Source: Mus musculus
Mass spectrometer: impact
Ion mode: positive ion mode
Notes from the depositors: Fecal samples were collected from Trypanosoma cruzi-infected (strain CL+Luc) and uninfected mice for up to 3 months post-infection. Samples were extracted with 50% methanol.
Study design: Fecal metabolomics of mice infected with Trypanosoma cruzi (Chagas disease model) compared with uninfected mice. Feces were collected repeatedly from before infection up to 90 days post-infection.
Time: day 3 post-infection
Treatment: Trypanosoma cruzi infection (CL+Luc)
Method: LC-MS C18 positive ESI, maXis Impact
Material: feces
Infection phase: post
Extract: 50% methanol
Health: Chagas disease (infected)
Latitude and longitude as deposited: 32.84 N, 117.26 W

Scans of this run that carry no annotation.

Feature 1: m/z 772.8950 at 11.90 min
117.097 69%; 157.124 42%; 366.232 47%; 395.256 48%; 409.271 52%; 424.276 55%; 438.289 55%; 447.297 48%; 467.315 63%; 482.316 43%;
505.339 43%; 540.361 45%; 569.383 46%; 679.466 40%; 725.501 100%; 725.835 99%; 726.170 91%; 726.504 40%

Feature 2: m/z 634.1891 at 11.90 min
117.096 5%; 226.955 13%; 322.206 3%; 373.240 3%; 388.252 4%; 395.255 4%; 438.296 4%; 446.286 4%; 453.798 3%; 468.308 4%;
489.326 4%; 496.335 4%; 554.367 4%; 555.373 3%; 563.376 4%; 631.400 6%; 632.404 4%; 634.180 100%

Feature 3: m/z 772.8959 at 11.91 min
117.096 53%; 175.138 58%; 409.269 39%; 424.278 43%; 438.293 50%; 447.294 47%; 453.296 43%; 482.312 38%; 505.341 39%; 511.339 44%;
525.356 39%; 569.382 43%; 725.503 90%; 725.837 100%; 726.176 54%; 726.502 38%; 737.506 38%; 767.517 43%

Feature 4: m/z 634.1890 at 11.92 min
117.097 4%; 158.970 6%; 226.956 8%; 391.236 3%; 395.256 4%; 409.270 3%; 432.275 4%; 438.288 4%; 447.293 3%; 453.299 4%;
467.817 3%; 468.305 5%; 482.316 5%; 511.338 7%; 518.349 5%; 562.379 3%; 631.406 4%; 634.182 100%

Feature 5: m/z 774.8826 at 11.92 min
117.096 7%; 395.254 6%; 424.277 7%; 438.291 6%; 447.300 6%; 453.297 10%; 467.313 8%; 482.320 6%; 496.334 7%; 511.341 8%;
540.360 6%; 679.467 6%; 709.474 6%; 725.500 10%; 725.835 15%; 726.168 10%; 737.505 6%; 774.871 100%

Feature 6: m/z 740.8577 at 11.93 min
87.050 8%; 157.109 7%; 402.265 8%; 409.274 11%; 431.284 8%; 438.293 14%; 447.295 9%; 460.300 8%; 467.312 12%; 467.816 8%;
489.326 9%; 496.331 11%; 525.357 10%; 554.378 8%; 563.386 10%; 679.464 11%; 737.503 12%; 740.848 100%

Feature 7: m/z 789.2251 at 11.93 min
157.129 62%; 175.140 56%; 186.128 48%; 405.249 52%; 417.270 47%; 438.291 54%; 446.290 71%; 447.295 61%; 467.315 66%; 496.334 98%;
504.332 62%; 562.375 77%; 563.377 47%; 591.904 47%; 621.417 56%; 725.500 87%; 725.835 100%; 737.505 50%

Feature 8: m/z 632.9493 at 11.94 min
117.096 28%; 133.093 29%; 158.970 49%; 226.957 100%; 380.249 41%; 395.255 42%; 431.282 37%; 438.298 38%; 438.793 28%; 439.281 29%;
447.297 35%; 467.315 31%; 475.313 28%; 490.318 49%; 533.355 33%; 540.362 31%; 577.379 30%; 631.407 52%

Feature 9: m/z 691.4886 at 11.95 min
99.086 65%; 117.096 76%; 133.092 52%; 166.096 42%; 175.138 47%; 177.118 43%; 432.274 41%; 439.275 47%; 446.288 46%; 467.314 57%;
468.309 44%; 497.327 50%; 533.352 47%; 570.362 44%; 577.387 54%; 688.964 76%; 689.217 100%; 689.458 77%

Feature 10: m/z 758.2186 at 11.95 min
117.096 100%; 157.127 60%; 175.138 72%; 409.271 55%; 431.286 78%; 438.296 54%; 447.295 55%; 467.311 71%; 489.325 100%; 496.337 69%;
505.339 71%; 607.407 55%; 621.420 58%; 679.467 57%; 723.493 70%; 737.500 58%; 754.851 71%; 755.197 76%

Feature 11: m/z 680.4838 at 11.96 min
117.097 36%; 133.093 22%; 175.137 17%; 432.276 23%; 453.290 23%; 468.299 18%; 483.309 17%; 591.392 20%; 667.449 27%; 676.968 18%;
677.222 47%; 677.411 54%; 677.460 57%; 677.719 17%; 677.958 51%; 678.211 100%; 678.453 91%; 678.709 28%

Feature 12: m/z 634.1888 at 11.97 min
87.050 3%; 158.971 3%; 226.953 5%; 381.245 3%; 402.270 3%; 409.273 3%; 410.271 3%; 431.283 3%; 438.289 4%; 446.288 3%;
447.292 4%; 453.304 3%; 489.322 4%; 518.345 3%; 525.357 4%; 621.432 3%; 631.410 4%; 634.182 100%

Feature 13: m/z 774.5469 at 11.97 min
117.097 5%; 157.128 4%; 175.140 4%; 395.258 4%; 409.273 4%; 424.275 5%; 438.295 4%; 453.300 5%; 467.314 5%; 482.321 5%;
511.344 4%; 540.361 3%; 621.423 4%; 679.462 4%; 725.505 6%; 725.839 6%; 726.174 5%; 774.537 100%

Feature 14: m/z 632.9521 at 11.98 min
90.985 56%; 226.957 100%; 373.245 57%; 409.270 60%; 438.294 85%; 447.296 97%; 460.302 59%; 461.292 64%; 467.315 82%; 467.813 75%;
490.312 98%; 496.335 87%; 505.341 78%; 525.863 56%; 533.345 74%; 554.377 76%; 621.424 65%; 631.403 74%

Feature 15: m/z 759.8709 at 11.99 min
117.096 4%; 175.138 6%; 186.129 4%; 373.243 4%; 380.251 4%; 402.264 4%; 409.273 6%; 431.283 6%; 438.297 4%; 447.296 4%;
460.306 5%; 467.313 5%; 489.328 5%; 496.336 6%; 665.453 4%; 723.492 4%; 737.507 4%; 759.860 100%

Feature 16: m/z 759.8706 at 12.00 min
99.086 4%; 117.097 4%; 157.127 4%; 175.138 5%; 351.230 4%; 389.258 5%; 409.273 5%; 431.285 5%; 438.291 5%; 447.295 4%;
460.305 6%; 467.315 5%; 489.324 5%; 496.335 7%; 518.347 4%; 679.468 4%; 737.508 5%; 759.861 100%

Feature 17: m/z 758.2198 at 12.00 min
99.086 75%; 117.096 78%; 175.138 84%; 186.129 73%; 409.271 83%; 433.282 73%; 438.293 74%; 447.299 86%; 460.305 78%; 467.312 76%;
489.332 100%; 496.336 100%; 505.337 72%; 518.348 92%; 547.365 82%; 679.464 76%; 723.497 72%; 737.506 90%

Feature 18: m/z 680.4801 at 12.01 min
175.138 66%; 177.115 47%; 403.257 49%; 439.286 51%; 446.288 49%; 468.309 57%; 533.355 47%; 591.397 54%; 613.407 54%; 667.431 49%;
677.215 60%; 677.417 86%; 677.452 85%; 677.717 57%; 677.956 68%; 678.210 85%; 678.455 100%; 678.702 48%

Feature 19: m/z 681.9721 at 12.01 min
381.241 5%; 410.263 6%; 439.284 7%; 453.295 8%; 482.315 6%; 490.322 5%; 497.327 6%; 504.330 5%; 548.354 6%; 562.378 5%;
562.874 5%; 569.383 5%; 591.397 5%; 599.404 5%; 678.466 6%; 678.956 5%; 679.460 6%; 681.962 100%

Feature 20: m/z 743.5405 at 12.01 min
117.096 35%; 175.138 34%; 389.253 30%; 409.271 33%; 438.292 46%; 447.300 35%; 467.315 47%; 496.338 35%; 505.337 47%; 525.356 31%;
679.458 33%; 725.502 71%; 725.838 64%; 726.172 30%; 737.509 48%; 740.179 67%; 740.512 100%; 740.848 50%

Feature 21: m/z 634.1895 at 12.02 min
158.968 3%; 226.959 5%; 389.257 4%; 409.274 4%; 431.282 5%; 438.294 5%; 460.305 5%; 461.296 4%; 467.317 5%; 496.333 6%;
518.347 3%; 525.357 5%; 548.360 4%; 554.380 4%; 577.382 4%; 583.402 5%; 621.426 3%; 634.182 100%

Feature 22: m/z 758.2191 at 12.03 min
115.081 57%; 117.097 100%; 175.137 94%; 373.243 88%; 402.263 61%; 409.273 55%; 431.283 68%; 431.786 53%; 433.281 52%; 438.296 66%;
447.295 78%; 460.309 66%; 467.317 67%; 489.326 80%; 491.322 54%; 496.335 79%; 518.347 57%; 737.505 77%

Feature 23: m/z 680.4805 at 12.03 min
87.050 43%; 99.087 43%; 117.097 63%; 133.090 41%; 175.137 45%; 410.265 50%; 417.267 49%; 475.313 50%; 490.324 44%; 511.341 55%;
548.361 38%; 555.369 39%; 677.221 61%; 677.415 100%; 677.465 87%; 677.957 56%; 678.205 67%; 678.457 50%

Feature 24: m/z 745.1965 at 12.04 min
117.097 7%; 175.137 7%; 389.256 8%; 409.270 11%; 438.293 14%; 447.300 11%; 467.315 9%; 467.816 7%; 496.336 10%; 505.339 8%;
525.354 8%; 554.376 7%; 621.422 8%; 725.501 10%; 725.837 11%; 726.169 7%; 737.509 8%; 745.186 100%

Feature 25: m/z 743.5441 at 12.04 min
117.097 59%; 175.138 46%; 389.257 56%; 409.271 58%; 438.293 72%; 447.296 61%; 467.315 57%; 496.334 63%; 505.338 54%; 525.356 62%;
563.379 67%; 679.466 49%; 725.504 49%; 725.836 49%; 737.514 47%; 740.176 52%; 740.507 100%; 740.848 46%

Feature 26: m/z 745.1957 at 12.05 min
117.097 64%; 175.138 53%; 380.248 58%; 389.255 57%; 409.270 68%; 438.293 100%; 447.297 83%; 467.313 98%; 496.334 87%; 496.836 54%;
505.337 64%; 525.355 61%; 563.380 61%; 621.421 54%; 679.461 81%; 725.501 63%; 725.838 64%; 737.507 70%

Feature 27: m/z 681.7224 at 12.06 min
99.087 58%; 115.080 72%; 117.097 57%; 133.091 62%; 157.127 69%; 175.138 76%; 431.278 60%; 446.287 100%; 453.296 80%; 461.300 60%;
475.312 72%; 490.316 59%; 504.333 60%; 533.348 58%; 541.356 70%; 562.375 72%; 577.383 68%; 679.463 63%

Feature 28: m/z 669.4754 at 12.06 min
117.097 24%; 226.956 40%; 417.269 33%; 439.281 26%; 504.334 25%; 526.346 18%; 533.361 25%; 555.370 24%; 591.395 19%; 620.413 21%;
665.957 86%; 666.210 90%; 666.462 100%; 666.713 53%; 666.949 73%; 667.201 76%; 667.455 57%; 667.706 22%

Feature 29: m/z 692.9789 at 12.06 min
117.096 61%; 157.126 44%; 175.136 56%; 186.129 41%; 351.225 41%; 431.282 41%; 438.292 65%; 447.294 42%; 467.311 56%; 496.338 100%;
511.335 40%; 525.353 56%; 563.376 39%; 584.385 39%; 656.444 39%; 681.459 46%; 690.477 41%; 691.475 45%

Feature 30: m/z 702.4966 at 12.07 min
117.096 63%; 157.127 37%; 175.138 40%; 226.955 59%; 389.251 32%; 409.268 37%; 438.292 57%; 467.314 58%; 489.322 49%; 496.331 51%;
554.373 41%; 621.421 33%; 681.710 39%; 681.961 100%; 682.211 90%; 682.469 43%; 682.715 47%; 698.960 50%
